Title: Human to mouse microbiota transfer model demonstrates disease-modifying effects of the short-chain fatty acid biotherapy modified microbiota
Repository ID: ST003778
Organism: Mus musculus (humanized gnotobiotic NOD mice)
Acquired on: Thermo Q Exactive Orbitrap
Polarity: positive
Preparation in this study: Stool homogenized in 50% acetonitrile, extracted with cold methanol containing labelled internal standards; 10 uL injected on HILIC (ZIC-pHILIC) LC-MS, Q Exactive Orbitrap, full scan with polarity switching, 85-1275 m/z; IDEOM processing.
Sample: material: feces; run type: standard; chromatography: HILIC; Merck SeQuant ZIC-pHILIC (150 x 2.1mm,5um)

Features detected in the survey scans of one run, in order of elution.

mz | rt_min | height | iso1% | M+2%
152.0362 | 29.25 | 1.3e5 | - | -
100.1122 | 29.30 | 1.1e5 | - | -
119.0818 | 29.51 | 3.8e5 | - | -
85.0510 | 29.61 | 1.0e5 | - | -
340.2941 | 29.66 | 1.1e5 | - | -
103.0867 | 29.71 | 4.0e5 | - | -
119.0818 | 29.71 | 3.1e5 | - | -
85.0761 | 29.71 | 2.1e5 | - | -
110.0714 | 29.71 | 1.8e5 | - | -
103.0867 | 29.86 | 3.1e5 | - | -
340.1802 | 29.97 | 1.2e5 | - | -
340.3274 | 29.97 | 1.0e5 | - | -
103.0868 | 30.01 | 4.2e5 | - | -
85.0761 | 30.01 | 2.5e5 | - | -
128.0821 | 30.14 | 2.0e5 | - | -
103.0867 | 30.15 | 4.4e5 | - | -
119.0817 | 30.15 | 3.7e5 | - | -
110.0714 | 30.15 | 1.7e5 | - | -
124.0872 | 30.15 | 9.9e4 | - | -
340.1913 | 30.17 | 9.9e4 | 39 | -
340.3159 | 30.17 | 9.4e4 | - | -
103.0867 | 30.24 | 3.1e5 | - | -
340.2037 | 30.27 | 9.3e4 | - | -
340.3285 | 30.28 | 1.2e5 | 41 | -
340.2941 | 30.28 | 1.1e5 | - | -
122.0715 | 30.35 | 2.1e5 | - | -
144.0771 | 30.35 | 1.1e5 | - | -
172.0721 | 30.35 | 9.1e4 | - | -
103.0867 | 30.37 | 3.2e5 | - | -
340.1927 | 30.51 | 1.3e5 | - | -
340.3379 | 30.51 | 1.1e5 | - | -
103.0867 | 30.59 | 3.0e5 | - | -
119.0817 | 30.59 | 2.4e5 | - | -
340.3377 | 30.64 | 9.1e4 | - | -
101.0711 | 30.68 | 1.4e5 | - | -
110.0715 | 30.68 | 1.4e5 | - | -
85.0761 | 30.81 | 1.9e5 | - | -
340.2038 | 30.86 | 9.9e4 | 43 | -
103.0867 | 30.89 | 3.0e5 | - | -
119.0817 | 30.89 | 3.0e5 | - | -
340.1795 | 30.94 | 9.0e4 | - | -
128.0820 | 31.02 | 2.2e5 | - | -
124.0871 | 31.02 | 1.2e5 | - | -
103.0867 | 31.15 | 3.5e5 | - | -
103.0867 | 31.25 | 2.7e5 | - | -
340.3298 | 31.46 | 1.2e5 | - | -
103.0867 | 31.57 | 2.8e5 | - | -
103.0867 | 31.77 | 5.1e5 | - | -
119.0817 | 31.77 | 4.4e5 | - | -
85.0761 | 31.77 | 1.7e5 | - | -
